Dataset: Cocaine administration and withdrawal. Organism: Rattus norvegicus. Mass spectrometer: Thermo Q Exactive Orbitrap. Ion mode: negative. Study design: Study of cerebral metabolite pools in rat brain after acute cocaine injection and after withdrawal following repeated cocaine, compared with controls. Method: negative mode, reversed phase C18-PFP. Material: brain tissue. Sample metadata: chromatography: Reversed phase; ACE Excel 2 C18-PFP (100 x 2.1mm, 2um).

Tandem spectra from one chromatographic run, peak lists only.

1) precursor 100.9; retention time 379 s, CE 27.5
56.9 (20.0) 100.9 (100.0)

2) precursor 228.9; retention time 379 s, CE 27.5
184.9 (39.4) 189.0 (100.0) 206.9 (4.8)

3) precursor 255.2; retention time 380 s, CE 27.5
111.9 (8.2) 150.8 (4.6) 183.6 (4.3) 186.4 (4.9) 196.8 (4.2) 211.0 (22.7) 223.1 (6.1) 225.2 (6.0) 236.3 (7.3) 236.9 (100.0) 255.2 (33.3)

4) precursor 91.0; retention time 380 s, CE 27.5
58.9 (4.0) 70.9 (5.6) 88.9 (2.6) 91.0 (100.0)

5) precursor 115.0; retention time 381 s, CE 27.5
70.9 (8.5) 97.0 (1.8) 114.9 (100.0)

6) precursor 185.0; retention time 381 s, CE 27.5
69.2 (7.2) 89.0 (24.6) 89.8 (7.6) 97.0 (13.8) 114.9 (25.5) 120.2 (5.7) 123.0 (8.0) 125.0 (15.0) 126.9 (16.0) 129.2 (5.5) 140.4 (24.6) 141.1 (77.0) 152.6 (7.1) 157.1 (14.0) 166.8 (100.0) 185.1 (43.2)

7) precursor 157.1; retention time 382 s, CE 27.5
85.1 (0.6) 99.1 (0.5) 111.1 (1.9) 111.9 (1.4) 113.0 (7.9) 125.0 (0.9) 126.9 (0.7) 128.0 (2.5) 139.1 (10.1) 140.1 (0.8) 157.0 (100.0)

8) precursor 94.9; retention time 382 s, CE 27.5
65.1 (0.3) 94.8 (100.0)

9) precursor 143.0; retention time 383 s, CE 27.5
97.9 (2.4) 99.1 (3.8) 99.9 (0.9) 101.9 (0.5) 113.1 (1.2) 113.9 (1.0) 125.0 (6.6) 143.1 (100.0)

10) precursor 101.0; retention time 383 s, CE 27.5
57.0 (8.2) 101.0 (100.0)

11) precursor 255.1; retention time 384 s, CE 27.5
236.8 (100.0) 237.9 (5.4) 255.0 (16.6)

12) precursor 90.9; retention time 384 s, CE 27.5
59.0 (3.6) 70.9 (8.9) 88.8 (2.7) 90.9 (100.0)

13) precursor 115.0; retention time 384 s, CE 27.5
70.9 (2.1) 96.9 (1.2) 115.0 (100.0)

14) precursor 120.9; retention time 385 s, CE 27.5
77.0 (3.0) 93.0 (0.6) 120.9 (100.0)

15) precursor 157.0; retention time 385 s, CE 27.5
85.0 (0.8) 95.1 (1.7) 98.9 (0.7) 101.1 (0.7) 111.0 (1.5) 113.0 (9.2) 114.1 (0.8) 125.1 (0.7) 129.0 (0.7) 138.0 (0.8) 139.0 (6.3) 157.1 (100.0)

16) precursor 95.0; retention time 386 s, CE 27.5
94.2 (10.3) 94.9 (100.0)

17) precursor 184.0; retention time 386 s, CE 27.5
57.1 (8.5) 68.9 (22.4) 88.4 (4.2) 89.1 (46.1) 93.1 (5.6) 97.0 (9.9) 101.0 (17.4) 108.8 (32.3) 109.4 (5.0) 113.0 (4.4) 125.1 (16.5) 137.0 (4.2) 139.0 (100.0) 140.1 (30.2) 140.9 (10.7) 153.1 (12.2) 155.1 (16.1) 157.0 (7.7) 165.0 (76.8) 166.0 (19.4) 167.1 (9.2) 167.8 (7.3)

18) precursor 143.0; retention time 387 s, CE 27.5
71.1 (0.5) 85.1 (1.4) 86.9 (0.5) 98.9 (5.2) 112.0 (0.7) 114.0 (0.7) 114.9 (1.9) 124.3 (1.2) 125.0 (3.9) 143.0 (100.0)

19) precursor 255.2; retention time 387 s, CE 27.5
235.8 (6.4) 236.9 (100.0) 238.0 (5.1) 255.0 (12.9)

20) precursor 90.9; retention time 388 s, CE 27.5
58.9 (4.4) 71.0 (5.5) 89.0 (1.9) 90.9 (100.0)

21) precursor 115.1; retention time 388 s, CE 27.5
71.0 (2.0) 86.9 (0.6) 97.0 (1.0) 115.0 (100.0)

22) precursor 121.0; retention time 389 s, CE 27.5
77.0 (3.6) 93.0 (0.8) 103.1 (0.5) 121.0 (100.0)

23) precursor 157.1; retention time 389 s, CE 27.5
101.1 (0.9) 111.1 (1.7) 112.9 (9.9) 115.0 (1.2) 128.1 (0.9) 129.2 (1.7) 129.9 (0.9) 138.0 (1.7) 139.1 (5.5) 157.0 (100.0)

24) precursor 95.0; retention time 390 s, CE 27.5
94.9 (100.0)

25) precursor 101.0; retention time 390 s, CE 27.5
56.9 (3.8) 101.1 (100.0)

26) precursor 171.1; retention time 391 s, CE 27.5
78.9 (9.1) 97.1 (2.5) 99.0 (3.0) 111.2 (2.8) 123.7 (3.3) 125.2 (3.3) 126.4 (13.6) 127.0 (35.1) 127.9 (8.3) 139.1 (2.6) 152.3 (6.6) 153.1 (24.1) 154.1 (2.4) 171.1 (100.0)

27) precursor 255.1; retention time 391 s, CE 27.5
236.8 (100.0) 237.9 (5.3) 246.9 (5.3) 254.9 (12.1)

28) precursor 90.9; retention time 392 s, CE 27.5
59.0 (4.1) 70.9 (8.3) 74.9 (1.0) 89.2 (5.4) 91.0 (100.0)

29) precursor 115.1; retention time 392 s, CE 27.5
71.1 (2.0) 96.9 (1.1) 115.0 (100.0)

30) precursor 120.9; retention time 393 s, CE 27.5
76.9 (3.9) 120.9 (100.0)

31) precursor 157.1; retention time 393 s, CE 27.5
95.1 (0.7) 97.0 (1.7) 99.0 (0.8) 101.0 (1.6) 112.0 (1.4) 113.0 (9.1) 114.0 (1.0) 125.0 (0.6) 138.0 (1.4) 139.0 (7.8) 157.0 (100.0)

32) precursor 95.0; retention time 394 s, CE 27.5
93.9 (6.5) 95.0 (100.0)

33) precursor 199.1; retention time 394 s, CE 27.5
111.0 (5.4) 137.1 (17.3) 154.1 (12.5) 155.0 (53.6) 164.8 (4.6) 171.1 (4.4) 181.1 (100.0) 182.0 (6.8) 183.1 (6.1) 188.9 (14.2) 199.2 (64.9)

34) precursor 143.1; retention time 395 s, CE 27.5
83.1 (0.6) 97.9 (0.7) 99.0 (5.7) 112.8 (1.8) 113.9 (1.5) 114.9 (0.8) 125.0 (5.8) 143.1 (100.0)

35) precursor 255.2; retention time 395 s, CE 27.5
210.9 (4.3) 236.9 (100.0) 245.9 (4.0) 255.0 (16.8)

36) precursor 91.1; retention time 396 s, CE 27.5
59.0 (5.0) 71.0 (5.3) 88.8 (3.6) 91.0 (100.0)

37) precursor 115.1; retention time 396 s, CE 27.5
70.9 (1.5) 97.1 (1.6) 115.0 (100.0)

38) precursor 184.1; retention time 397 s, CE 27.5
73.3 (8.5) 89.0 (41.0) 92.9 (8.4) 97.1 (14.7) 101.1 (20.1) 109.2 (20.6) 111.1 (9.7) 113.0 (7.8) 124.8 (19.3) 126.1 (4.6) 137.0 (9.2) 139.0 (100.0) 140.0 (21.1) 141.1 (27.3) 153.1 (7.5) 154.9 (12.1) 165.0 (70.5) 166.0 (29.0) 167.0 (25.3) 168.1 (5.2) 168.9 (4.2) 184.1 (11.3)

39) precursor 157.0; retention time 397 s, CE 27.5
97.1 (0.6) 98.9 (0.6) 111.1 (1.7) 112.1 (0.8) 113.0 (5.7) 117.0 (0.6) 127.2 (0.6) 128.8 (0.7) 138.0 (2.9) 139.1 (5.2) 157.1 (100.0)

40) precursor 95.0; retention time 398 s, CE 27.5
94.1 (8.1) 94.9 (100.0)

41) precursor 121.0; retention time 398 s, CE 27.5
77.0 (3.4) 120.9 (100.0)

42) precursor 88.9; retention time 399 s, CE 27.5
59.1 (0.8) 88.8 (100.0)

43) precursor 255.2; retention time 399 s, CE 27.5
211.0 (6.8) 235.9 (7.7) 236.9 (100.0) 238.0 (4.3) 246.9 (8.8) 254.9 (15.7)

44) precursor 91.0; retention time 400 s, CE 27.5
59.0 (6.2) 71.0 (8.4) 89.0 (3.9) 90.9 (100.0)

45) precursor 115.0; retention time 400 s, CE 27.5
70.8 (1.6) 85.1 (0.6) 96.0 (0.5) 97.0 (1.3) 114.9 (100.0)

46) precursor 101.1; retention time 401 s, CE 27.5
57.0 (2.2) 101.0 (100.0)

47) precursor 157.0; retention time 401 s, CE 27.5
71.0 (0.7) 75.0 (0.5) 101.0 (0.7) 111.1 (0.9) 113.1 (8.7) 125.1 (1.5) 126.9 (1.5) 129.0 (1.2) 138.0 (0.6) 139.1 (4.6) 157.0 (100.0)

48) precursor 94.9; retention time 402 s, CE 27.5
94.9 (100.0)

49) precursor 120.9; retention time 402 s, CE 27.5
77.0 (4.3) 120.9 (100.0)

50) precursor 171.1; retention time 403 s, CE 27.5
82.7 (1.4) 102.9 (1.2) 111.1 (2.5) 113.0 (2.7) 125.1 (5.2) 126.4 (8.7) 127.1 (30.6) 128.2 (4.5) 138.9 (1.5) 140.2 (1.2) 143.0 (4.7) 152.1 (3.1) 153.1 (9.7) 153.9 (1.5) 171.1 (100.0)

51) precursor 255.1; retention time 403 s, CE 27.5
210.8 (5.3) 236.8 (100.0) 246.1 (8.0) 254.9 (24.9)

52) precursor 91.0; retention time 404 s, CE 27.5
59.0 (5.9) 71.0 (6.0) 88.9 (3.1) 90.9 (100.0)

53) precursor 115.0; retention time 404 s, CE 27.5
71.0 (0.9) 97.0 (1.5) 115.0 (100.0)

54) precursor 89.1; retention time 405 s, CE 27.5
88.0 (11.6) 89.0 (100.0)

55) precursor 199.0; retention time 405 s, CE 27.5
110.9 (5.5) 123.0 (7.4) 136.5 (6.0) 137.1 (30.8) 138.8 (8.7) 153.0 (8.2) 154.1 (5.8) 155.0 (64.7) 156.4 (4.2) 157.1 (8.7) 170.8 (7.0) 181.0 (100.0) 181.9 (9.2) 183.0 (5.3) 189.1 (4.6) 189.9 (8.8) 199.3 (84.9)

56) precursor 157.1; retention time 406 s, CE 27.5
95.0 (1.1) 101.0 (1.6) 110.9 (1.8) 112.8 (14.1) 114.1 (1.2) 116.9 (0.8) 126.9 (0.9) 129.1 (0.9) 138.1 (0.8) 139.0 (8.4) 157.0 (100.0)

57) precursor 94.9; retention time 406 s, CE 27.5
94.0 (6.5) 94.9 (100.0)

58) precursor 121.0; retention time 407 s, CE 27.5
77.0 (4.2) 121.0 (100.0)

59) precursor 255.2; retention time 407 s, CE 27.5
196.1 (7.1) 210.6 (4.7) 236.8 (100.0) 245.9 (9.5) 247.0 (6.2) 255.2 (19.2)

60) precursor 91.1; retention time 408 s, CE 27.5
59.0 (5.9) 71.0 (8.8) 89.0 (3.2) 91.0 (100.0)

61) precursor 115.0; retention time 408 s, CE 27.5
70.9 (1.7) 115.0 (100.0)

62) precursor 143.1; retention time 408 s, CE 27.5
98.1 (1.0) 98.9 (6.0) 114.1 (0.7) 123.1 (0.7) 125.0 (5.2) 143.0 (100.0)

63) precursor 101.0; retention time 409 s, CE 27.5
57.0 (1.4) 73.0 (1.5) 100.9 (100.0)
